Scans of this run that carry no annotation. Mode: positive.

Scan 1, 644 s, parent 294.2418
{"peak_list": [[95.0853, 17], [99.0803, 31], [121.1012, 20], [135.1170, 30], [145.1013, 15], [151.1119, 30], [161.1326, 44], [163.1118, 20], [179.1431, 100], [196.1697, 29], [241.1953, 16], [259.2059, 34], [277.2162, 90], [294.2411, 70]]}

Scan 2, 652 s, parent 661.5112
{"peak_list": [[474.4364, 17], [522.4270, 100], [549.4289, 6], [587.4670, 5], [643.5493, 62]]}

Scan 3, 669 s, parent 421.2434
{"peak_list": [[235.1191, 7], [236.1273, 6], [253.1302, 5], [291.1943, 71], [320.1829, 3], [337.1853, 4], [375.2519, 26], [376.2596, 100]]}

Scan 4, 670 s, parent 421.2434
{"peak_list": [[319.1803, 100], [320.1269, 3], [337.2065, 18], [375.2725, 6], [376.3028, 12]]}

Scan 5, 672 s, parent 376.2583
{"peak_list": [[209.2213, 14], [274.3277, 13], [275.3067, 16], [291.2743, 16], [292.2841, 38], [293.3122, 59], [294.2747, 12], [302.2496, 17], [306.2747, 19], [319.2647, 18], [320.1671, 100], [341.3667, 17], [358.4117, 74], [359.3662, 31]]}

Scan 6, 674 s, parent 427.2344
{"peak_list": [[128.9865, 21], [185.1693, 10], [269.1753, 100], [287.2868, 21], [295.2880, 7], [315.3260, 25], [341.1116, 22], [342.1740, 7], [367.2306, 15], [371.3771, 7], [381.2772, 7], [391.2580, 7], [409.3584, 52], [410.3239, 10]]}

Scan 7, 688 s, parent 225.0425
{"peak_list": [[105.0729, 47], [109.1391, 12], [123.0744, 7], [151.1314, 13], [165.1833, 6], [169.0549, 8], [179.1279, 11], [183.1590, 8], [189.1924, 12], [197.2159, 5], [207.1430, 100], [208.2189, 11], [209.0755, 45], [211.0898, 5]]}

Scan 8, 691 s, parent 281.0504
{"peak_list": [[135.0901, 3], [151.1335, 3], [165.1771, 5], [167.1134, 6], [179.1196, 6], [221.1103, 100], [225.2250, 3], [239.1155, 3], [245.1744, 36], [246.1811, 18], [263.2084, 99], [264.1664, 50]]}

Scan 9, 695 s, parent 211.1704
{"peak_list": [[83.0096, 9], [95.0705, 7], [97.0637, 7], [109.1247, 20], [111.1040, 12], [123.0098, 15], [126.9876, 24], [137.0358, 7], [141.0565, 7], [151.0450, 7], [155.0849, 6], [165.0952, 100], [169.1105, 6], [193.1213, 35]]}

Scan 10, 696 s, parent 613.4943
{"peak_list": [[318.2335, 100], [355.1325, 27], [356.1351, 26], [357.0470, 51], [358.0278, 75], [474.5248, 24], [553.3474, 42], [556.1980, 33], [557.5932, 20], [577.5120, 24], [578.1327, 26], [595.2275, 57], [596.1716, 61], [601.6840, 25]]}

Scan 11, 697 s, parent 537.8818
{"peak_list": [[281.0862, 18], [282.0182, 12], [403.1437, 42], [404.2422, 23], [419.9890, 48], [477.9059, 66], [478.9144, 55], [479.9801, 18], [495.1569, 13], [496.2550, 14], [505.1696, 43], [519.4745, 34], [520.3221, 94], [521.3106, 100]]}

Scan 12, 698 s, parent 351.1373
{"peak_list": [[195.1502, 5], [229.1387, 5], [237.1211, 8], [249.0814, 6], [269.2224, 6], [291.2767, 17], [293.2696, 17], [295.1523, 12], [297.2290, 6], [305.1977, 8], [315.3108, 10], [319.2927, 6], [333.1906, 100], [334.2902, 15]]}

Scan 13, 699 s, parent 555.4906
{"peak_list": [[115.9971, 5], [173.8797, 4], [405.0620, 6], [503.4284, 6], [521.4340, 33], [538.4617, 30], [555.4880, 100]]}

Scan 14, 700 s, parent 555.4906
{"peak_list": [[261.2000, 9], [278.2601, 12], [317.9056, 7], [393.4176, 8], [495.4318, 12], [497.4020, 7], [519.2838, 7], [520.5572, 24], [521.5239, 31], [537.3870, 24], [538.4351, 100], [539.5103, 28], [546.8116, 17], [547.5560, 13]]}

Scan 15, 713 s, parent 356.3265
{"peak_list": [[150.1668, 13], [205.1398, 9], [233.1176, 24], [234.1303, 13], [239.1995, 8], [255.1825, 24], [256.2065, 25], [283.2330, 10], [296.2095, 24], [300.3055, 27], [318.3491, 29], [320.2997, 14], [338.2638, 100], [339.2812, 65]]}

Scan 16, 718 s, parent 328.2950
{"peak_list": [[105.1156, 10], [206.1574, 11], [209.1406, 19], [251.0557, 33], [252.1053, 9], [252.9843, 54], [254.0692, 10], [269.1476, 8], [283.2808, 11], [287.1444, 11], [292.2897, 92], [293.2700, 15], [310.3479, 100], [311.2313, 78]]}

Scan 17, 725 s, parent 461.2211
{"peak_list": [[140.1426, 3], [165.0316, 9], [168.0224, 2], [205.2243, 2], [241.0607, 2], [297.1252, 4], [323.1804, 2], [353.1874, 53], [365.9291, 2], [405.1593, 18], [441.8295, 2], [461.2215, 100]]}

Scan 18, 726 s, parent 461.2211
{"peak_list": [[140.1001, 6], [321.3477, 22], [322.2538, 8], [348.3519, 26], [349.1363, 8], [353.2598, 74], [354.2366, 13], [401.1555, 15], [402.1577, 7], [403.3199, 15], [405.1795, 100], [417.8209, 7], [443.2088, 51], [444.2989, 10]]}

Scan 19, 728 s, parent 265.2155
{"peak_list": [[122.9641, 3], [151.0354, 5], [159.0982, 15], [173.1318, 5], [191.1167, 6], [206.1662, 8], [207.1754, 4], [219.1038, 5], [229.1562, 100], [247.1688, 94], [248.1207, 4]]}

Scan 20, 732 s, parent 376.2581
{"peak_list": [[244.1377, 7], [292.1558, 44], [293.1245, 69], [294.0394, 13], [302.3062, 24], [306.2014, 17], [315.2521, 9], [318.0513, 27], [319.1359, 30], [320.1831, 64], [321.1854, 12], [331.1792, 8], [358.3080, 100], [359.3078, 43]]}

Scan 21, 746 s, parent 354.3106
{"peak_list": [[102.9908, 100], [175.0135, 49], [178.1080, 3], [233.0938, 10], [267.0012, 9], [281.1371, 3], [295.1819, 4], [296.2789, 5], [299.0597, 3], [312.2749, 4], [318.1939, 83], [319.3100, 6], [336.3259, 27], [337.2094, 31]]}

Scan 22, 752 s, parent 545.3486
{"peak_list": [[285.9727, 43], [357.2890, 64], [417.3427, 38], [422.4419, 35], [426.9556, 33], [447.4009, 87], [458.4290, 32], [485.0249, 68], [487.4869, 58], [489.1982, 39], [501.7500, 38], [527.1037, 100], [527.7327, 67], [528.4111, 79]]}

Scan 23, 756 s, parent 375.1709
{"peak_list": [[263.0468, 26], [319.1093, 100], [375.1721, 98]]}

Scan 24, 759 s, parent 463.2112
{"peak_list": [[124.9346, 43], [154.9227, 53], [174.8176, 52], [180.8129, 52], [195.0243, 86], [224.2118, 48], [241.1679, 61], [255.0568, 47], [405.1762, 56], [407.0781, 100], [432.4261, 50], [452.9516, 45], [452.9942, 46]]}

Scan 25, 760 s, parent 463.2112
{"peak_list": [[376.3825, 15], [379.0787, 7], [387.0703, 9], [403.1885, 14], [405.4148, 16], [407.2465, 30], [418.4031, 7], [420.0698, 8], [427.1835, 15], [428.3025, 15], [444.4735, 15], [445.3726, 100], [446.2327, 64], [454.7659, 18]]}

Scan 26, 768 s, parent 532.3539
{"peak_list": [[431.2800, 23], [487.3259, 100], [515.4531, 9]]}

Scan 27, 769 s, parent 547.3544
{"peak_list": [[362.3647, 86], [373.3250, 4], [401.2429, 4], [449.2839, 6], [486.7542, 9], [487.4298, 100], [488.2632, 6], [489.4108, 8], [491.2620, 9], [503.5008, 5], [521.5976, 4], [525.0977, 8], [529.3673, 29], [530.3608, 15]]}

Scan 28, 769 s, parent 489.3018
{"peak_list": [[320.1123, 9], [321.1149, 7], [375.1710, 11], [376.1752, 59], [377.1781, 100], [432.2367, 9], [433.2407, 29]]}

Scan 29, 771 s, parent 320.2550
{"peak_list": [[263.0469, 5], [264.0502, 10], [320.2559, 100]]}

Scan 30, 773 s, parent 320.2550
{"peak_list": [[263.0148, 38], [264.0270, 100], [302.1623, 8], [303.1949, 5]]}

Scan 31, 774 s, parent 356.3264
{"peak_list": [[225.7523, 6], [234.1197, 10], [242.0975, 6], [270.8709, 6], [293.8272, 6], [310.1842, 7], [318.2404, 100], [320.2432, 10]]}

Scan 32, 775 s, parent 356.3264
{"peak_list": [[200.0782, 10], [234.1471, 17], [255.1704, 10], [256.1356, 13], [272.2649, 8], [284.1654, 11], [300.1633, 21], [310.2979, 10], [311.1947, 10], [318.3139, 100], [320.2825, 24], [324.2356, 13], [338.2277, 84], [339.1770, 52]]}

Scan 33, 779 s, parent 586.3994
{"peak_list": [[175.1245, 7], [194.9742, 10], [219.0864, 6], [387.3633, 21], [445.5039, 8], [487.3802, 34], [511.0309, 6], [513.4116, 5], [526.3083, 30], [530.3795, 7], [544.0044, 8], [545.3719, 16], [568.3737, 39], [569.3759, 100]]}

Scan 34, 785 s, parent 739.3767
{"peak_list": [[253.0364, 22], [403.1214, 10], [477.1022, 8], [531.3018, 8], [534.3651, 10], [545.4627, 100], [641.5632, 42], [663.6049, 9], [679.6954, 43], [681.3162, 11], [705.5886, 10], [708.6117, 11], [721.4590, 26], [722.3591, 27]]}

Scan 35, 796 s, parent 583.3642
{"peak_list": [[222.0228, 18], [223.0806, 19], [467.4728, 24], [482.3480, 64], [497.2664, 31], [498.2447, 22], [507.2946, 24], [520.2343, 20], [523.2728, 26], [525.4119, 100], [547.7905, 18], [561.4272, 23], [565.5095, 92], [566.4807, 22]]}

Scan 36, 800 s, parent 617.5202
{"peak_list": [[320.3377, 100], [461.0591, 13], [487.3973, 14], [532.3843, 58], [533.2802, 9], [545.4140, 63], [557.5302, 13], [558.1671, 9], [559.4250, 66], [582.3419, 16], [599.5548, 52], [600.4165, 49], [601.3184, 9], [608.7711, 9]]}

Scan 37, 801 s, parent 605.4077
{"peak_list": [[247.2103, 3], [265.2337, 10], [267.2278, 5], [509.4049, 7], [546.4812, 19], [547.4417, 100], [587.4453, 4], [588.4962, 7]]}

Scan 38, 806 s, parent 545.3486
{"peak_list": [[387.4311, 14], [407.1124, 24], [447.3049, 15], [461.4428, 28], [484.4478, 43], [485.3851, 48], [487.4505, 60], [499.6872, 15], [501.1834, 26], [509.0836, 26], [513.4878, 17], [526.4785, 24], [527.5281, 100], [528.3752, 51]]}

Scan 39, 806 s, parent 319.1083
{"peak_list": [[263.0470, 100], [319.1096, 63]]}

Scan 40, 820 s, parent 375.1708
{"peak_list": [[263.0470, 47], [319.1094, 100], [375.1725, 59]]}

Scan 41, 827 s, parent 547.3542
{"peak_list": [[362.2864, 4], [431.3599, 3], [487.3180, 100], [488.4268, 6], [529.3535, 7], [530.3983, 6], [538.5949, 14]]}

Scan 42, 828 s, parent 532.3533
{"peak_list": [[195.0031, 23], [320.1122, 4], [339.2904, 8], [375.1722, 49], [376.1754, 100], [431.2345, 22], [432.2377, 100], [488.3008, 45]]}

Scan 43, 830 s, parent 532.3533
{"peak_list": [[431.2457, 7], [432.2616, 21], [487.4216, 14], [488.3214, 100], [516.3292, 4]]}

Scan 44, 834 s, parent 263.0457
{"peak_list": [[80.9931, 5], [95.0991, 8], [109.0354, 7], [121.0035, 5], [123.0347, 7], [135.0444, 6], [137.0243, 6], [149.0733, 10], [161.0440, 5], [163.0722, 10], [165.1431, 9], [175.1588, 5], [189.0924, 5], [245.1842, 100]]}

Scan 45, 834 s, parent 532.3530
{"peak_list": [[319.1094, 4], [375.1722, 100], [431.2343, 88], [487.2974, 32], [532.3547, 6]]}

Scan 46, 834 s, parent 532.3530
{"peak_list": [[431.2536, 25], [487.2919, 100], [515.3194, 3]]}

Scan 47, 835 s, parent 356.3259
{"peak_list": [[107.1303, 58], [171.1708, 67], [192.1742, 61], [318.2407, 92], [320.2603, 100]]}

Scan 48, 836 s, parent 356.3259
{"peak_list": [[233.1537, 20], [234.1656, 22], [254.2311, 11], [255.8538, 22], [258.1584, 11], [296.1019, 16], [297.3270, 17], [299.2848, 15], [310.3017, 13], [313.2974, 26], [318.3733, 54], [320.3066, 58], [338.3126, 100], [339.2216, 46]]}

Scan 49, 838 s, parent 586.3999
{"peak_list": [[195.1032, 20], [387.3608, 38], [431.4391, 18], [475.3439, 9], [487.3320, 100], [525.5421, 9], [526.3353, 71], [527.3220, 10], [529.1965, 8], [545.4565, 26], [563.2386, 7], [568.3197, 36], [569.3459, 64], [577.8466, 8]]}

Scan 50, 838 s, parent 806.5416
{"peak_list": [[133.0835, 4], [156.9025, 4], [184.0738, 10], [239.7388, 4], [320.2560, 70], [509.2787, 100], [522.5491, 4], [531.2647, 9], [606.5562, 7], [607.5579, 22], [719.4550, 22], [786.1190, 4]]}

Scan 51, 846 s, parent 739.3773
{"peak_list": [[253.1759, 19], [423.2164, 9], [531.4717, 12], [545.4628, 100], [546.3124, 8], [598.9348, 7], [627.4410, 10], [641.5564, 24], [679.4099, 35], [681.4647, 19], [695.4664, 12], [713.7016, 7], [721.3840, 39], [722.6238, 10]]}

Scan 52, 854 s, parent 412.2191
{"peak_list": [[257.0899, 5], [313.1526, 19], [355.1503, 100], [356.1584, 65], [369.2149, 3], [412.2208, 40]]}

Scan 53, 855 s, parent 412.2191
{"peak_list": [[313.1721, 9], [355.2233, 38], [356.2129, 100], [357.1635, 5], [369.2806, 14]]}

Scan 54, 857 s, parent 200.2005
{"peak_list": [[102.0912, 1], [200.2010, 100]]}

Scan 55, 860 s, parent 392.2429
{"peak_list": [[290.1741, 2], [306.1818, 9], [307.1840, 30], [308.1868, 58], [314.6989, 2], [374.2406, 3], [392.2450, 100]]}

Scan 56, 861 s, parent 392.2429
{"peak_list": [[289.1767, 7], [290.1774, 19], [306.1958, 21], [307.1885, 76], [308.1573, 89], [309.1141, 11], [363.2417, 4], [364.2467, 5], [374.2513, 100]]}

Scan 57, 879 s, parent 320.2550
{"peak_list": [[137.0419, 2], [138.0830, 1], [165.1154, 1], [166.0401, 1], [197.1661, 3], [198.1450, 4], [238.9810, 1], [263.2061, 2], [264.0223, 13], [292.2978, 1], [301.2832, 3], [302.1562, 8], [303.1658, 5], [320.2534, 100]]}

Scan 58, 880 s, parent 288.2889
{"peak_list": [[88.0173, 22], [102.0492, 4], [106.0358, 100], [189.1125, 4], [196.1479, 3], [226.2049, 4], [232.2148, 4], [243.1921, 6], [246.0467, 5], [247.2246, 5], [253.2421, 4], [255.0832, 4], [270.1634, 32], [271.1875, 44]]}

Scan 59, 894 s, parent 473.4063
{"peak_list": [[163.9503, 16], [335.3317, 15], [337.2737, 20], [361.1645, 19], [388.1670, 18], [388.9572, 25], [399.3888, 18], [413.3936, 27], [415.3246, 31], [417.3080, 49], [431.3722, 74], [455.3003, 100], [456.3298, 65], [457.3562, 21]]}

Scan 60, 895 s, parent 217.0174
{"peak_list": [[83.1009, 5], [129.0178, 6], [133.0929, 6], [147.0958, 12], [149.0391, 27], [155.0585, 77], [157.0890, 83], [158.0314, 30], [161.0412, 12], [173.0603, 72], [175.0935, 28], [175.9440, 100], [189.1998, 11], [199.0717, 66]]}

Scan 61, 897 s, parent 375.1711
{"peak_list": [[263.0468, 58], [319.1092, 100], [375.1720, 43]]}

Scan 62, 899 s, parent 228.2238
{"peak_list": [[191.1224, 6], [192.1376, 4], [193.1439, 38], [210.2309, 14], [211.1702, 100]]}

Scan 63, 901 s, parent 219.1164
{"peak_list": [[91.0127, 100], [121.0760, 6], [123.0710, 11], [135.0328, 16], [140.9654, 46], [145.0562, 10], [149.0721, 24], [159.0675, 7], [163.0605, 27], [177.0744, 34], [178.0690, 63], [191.1994, 7], [201.1266, 68], [202.1459, 20]]}

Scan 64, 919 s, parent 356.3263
{"peak_list": [[227.0537, 17], [268.0298, 3], [320.2930, 100], [338.2276, 3], [339.2453, 11]]}

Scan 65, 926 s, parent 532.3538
{"peak_list": [[431.2361, 27], [486.6864, 8], [487.3197, 100], [515.4849, 4]]}

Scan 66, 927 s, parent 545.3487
{"peak_list": [[183.9848, 100], [184.9717, 23], [485.4526, 4], [486.3406, 4], [526.3970, 34], [527.3387, 73], [528.4148, 3]]}

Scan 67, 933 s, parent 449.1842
{"peak_list": [[146.9013, 8], [242.9521, 100], [313.2624, 5], [392.2427, 4], [393.1306, 15], [417.1782, 27], [431.4118, 3]]}

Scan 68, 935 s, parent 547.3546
{"peak_list": [[208.0121, 4], [487.3608, 18], [488.3782, 4], [489.3223, 3], [505.2629, 26], [529.3171, 15], [530.3887, 100], [539.0614, 3], [547.3515, 23]]}

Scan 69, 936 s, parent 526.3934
{"peak_list": [[227.1501, 19], [385.2729, 87], [508.3749, 11], [509.3977, 100]]}

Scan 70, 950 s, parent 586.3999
{"peak_list": [[387.4442, 5], [415.4080, 4], [431.3177, 3], [487.3800, 11], [488.3718, 3], [500.8347, 3], [526.3743, 25], [527.4155, 9], [529.4753, 5], [530.2344, 4], [545.3826, 5], [551.2943, 5], [568.3458, 21], [569.4950, 100]]}

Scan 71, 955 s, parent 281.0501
{"peak_list": [[155.1318, 4], [161.1632, 3], [165.1749, 6], [179.1569, 4], [245.2563, 39], [246.2392, 17], [263.2597, 100], [264.2507, 37]]}

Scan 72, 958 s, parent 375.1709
{"peak_list": [[263.0469, 47], [319.1094, 100], [375.1724, 60]]}

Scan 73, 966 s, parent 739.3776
{"peak_list": [[195.0695, 11], [253.0829, 47], [487.3350, 23], [488.1758, 22], [509.2271, 21], [531.4208, 28], [545.4451, 100], [641.6038, 31], [661.5923, 23], [665.7828, 20], [681.3120, 10], [695.3103, 22], [721.4027, 28], [722.6785, 13]]}

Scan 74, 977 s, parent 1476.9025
{"peak_list": [[531.4542, 58], [662.1850, 14], [975.2938, 12], [992.9966, 83], [1120.5624, 22], [1194.6282, 59], [1258.7262, 43], [1260.9183, 8], [1302.3855, 27], [1381.2860, 100], [1416.5497, 61], [1458.3386, 74], [1461.6678, 97]]}

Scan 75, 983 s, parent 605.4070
{"peak_list": [[265.1538, 14], [267.2015, 5], [321.3100, 4], [509.3909, 7], [545.4791, 4], [546.4069, 21], [547.3542, 100], [587.3875, 3]]}

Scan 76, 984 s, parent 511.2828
{"peak_list": [[311.2596, 26], [339.3469, 20], [371.4098, 18], [410.2733, 13], [423.4572, 20], [437.2527, 18], [451.3883, 19], [453.2459, 57], [454.2908, 69], [455.2713, 58], [475.3286, 18], [493.3439, 100], [494.4899, 63], [503.2173, 44]]}

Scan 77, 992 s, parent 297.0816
{"peak_list": [[181.1852, 5], [219.1163, 17], [261.2298, 5], [279.2241, 65], [280.2490, 13], [281.0941, 100]]}

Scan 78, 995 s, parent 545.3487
{"peak_list": [[104.1068, 39], [105.1101, 7], [184.0734, 100], [185.0771, 20], [527.3327, 8], [545.3406, 14]]}

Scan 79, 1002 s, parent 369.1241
{"peak_list": [[235.0295, 9], [239.1798, 8], [247.1535, 10], [266.9848, 10], [281.0399, 14], [284.8808, 10], [291.0405, 49], [297.2528, 27], [309.1904, 40], [313.1470, 27], [327.0561, 100], [350.3365, 21], [351.3398, 91], [352.3248, 11]]}

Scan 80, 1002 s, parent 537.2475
{"peak_list": [[149.0451, 6], [281.0497, 9], [282.0514, 9], [299.0627, 4], [300.0629, 5], [304.9040, 18], [322.9151, 16], [360.8374, 8], [416.0380, 8], [419.8516, 47], [435.8473, 11], [436.8516, 4], [453.8589, 8], [478.8651, 100]]}

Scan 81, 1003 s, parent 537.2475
{"peak_list": [[281.0013, 21], [363.1493, 9], [407.1630, 10], [419.7853, 29], [455.1479, 11], [477.1968, 17], [478.0285, 46], [479.0694, 100], [493.4666, 9], [495.8152, 9], [501.4532, 10], [504.1397, 47], [519.5858, 99], [520.2355, 97]]}

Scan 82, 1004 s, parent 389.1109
{"peak_list": [[116.1539, 36], [123.0809, 52], [127.9476, 34], [150.9844, 44], [187.0928, 39], [191.1170, 37], [265.7829, 37], [269.2502, 61], [333.1028, 100], [345.2960, 40], [379.9091, 40]]}

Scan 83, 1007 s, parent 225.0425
{"peak_list": [[83.0294, 4], [97.0551, 3], [137.1454, 6], [151.0277, 5], [165.0799, 10], [168.1605, 3], [179.1390, 12], [183.0852, 8], [189.0799, 13], [197.1687, 5], [207.0721, 65], [208.1015, 5], [209.0315, 100], [211.0420, 9]]}

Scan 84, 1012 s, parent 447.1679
{"peak_list": [[159.0463, 3], [176.9762, 4], [215.1165, 10], [223.0078, 12], [241.1312, 7], [243.1718, 3], [258.9793, 17], [271.2079, 20], [279.1211, 28], [289.1308, 4], [335.1716, 100], [391.1468, 94], [429.3470, 5], [431.2054, 4]]}

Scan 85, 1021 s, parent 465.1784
{"peak_list": [[184.0450, 41], [195.1036, 5], [259.0768, 9], [270.2934, 11], [367.3733, 4], [387.1937, 63], [405.0279, 10], [407.2123, 8], [409.1311, 25], [430.4964, 6], [433.1778, 100], [446.4851, 8], [447.4194, 29], [448.4632, 6]]}

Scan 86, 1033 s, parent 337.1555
{"peak_list": [[109.0405, 6], [123.1315, 7], [137.0007, 6], [151.0979, 9], [169.0614, 6], [249.2918, 5], [263.2770, 7], [277.2329, 9], [281.1255, 7], [291.3207, 7], [295.2920, 11], [301.3295, 5], [319.1699, 100], [320.2767, 8]]}

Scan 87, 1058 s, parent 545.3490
{"peak_list": [[183.9835, 30], [207.9657, 12], [386.6751, 11], [441.3491, 34], [462.4559, 13], [485.1317, 57], [487.2517, 34], [501.5527, 18], [510.7491, 26], [526.7327, 20], [527.5041, 100], [528.2526, 57], [528.9089, 11], [536.3370, 11]]}

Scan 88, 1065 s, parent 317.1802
{"peak_list": [[117.0531, 36], [118.0630, 36], [149.0884, 8], [195.1861, 11], [205.1330, 10], [231.0995, 8], [257.7176, 11], [259.3173, 11], [271.1956, 15], [272.1658, 8], [274.9581, 13], [285.2582, 9], [299.1751, 100], [300.2580, 36]]}

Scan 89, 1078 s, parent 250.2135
{"peak_list": [[110.9498, 1], [152.1133, 1], [162.1021, 1], [174.9846, 1], [176.1132, 1], [204.1378, 1], [223.9763, 4], [233.1305, 1], [241.9874, 12], [250.2141, 100]]}

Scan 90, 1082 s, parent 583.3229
{"peak_list": [[341.4114, 36], [415.4286, 4], [421.4382, 3], [523.2349, 4], [525.5221, 5], [565.4117, 100], [566.4138, 4]]}

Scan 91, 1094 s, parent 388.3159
{"peak_list": [[241.0822, 8], [269.3046, 16], [325.3585, 7], [328.3062, 19], [332.3149, 15], [333.1399, 11], [342.3939, 7], [343.3136, 10], [344.7135, 11], [346.3585, 8], [347.2919, 8], [352.4349, 7], [371.2796, 100], [372.0516, 7]]}

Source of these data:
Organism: Homo sapiens
Mass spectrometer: LTQ Orbitrap Velos
Study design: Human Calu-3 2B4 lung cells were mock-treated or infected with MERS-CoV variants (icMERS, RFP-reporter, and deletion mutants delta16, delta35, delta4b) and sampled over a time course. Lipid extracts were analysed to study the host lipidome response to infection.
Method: lipidomics, positive mode
Treatment: icMERS-CoV infection
Material: Calu-3 2B4 cells
Time: 3 hours
Data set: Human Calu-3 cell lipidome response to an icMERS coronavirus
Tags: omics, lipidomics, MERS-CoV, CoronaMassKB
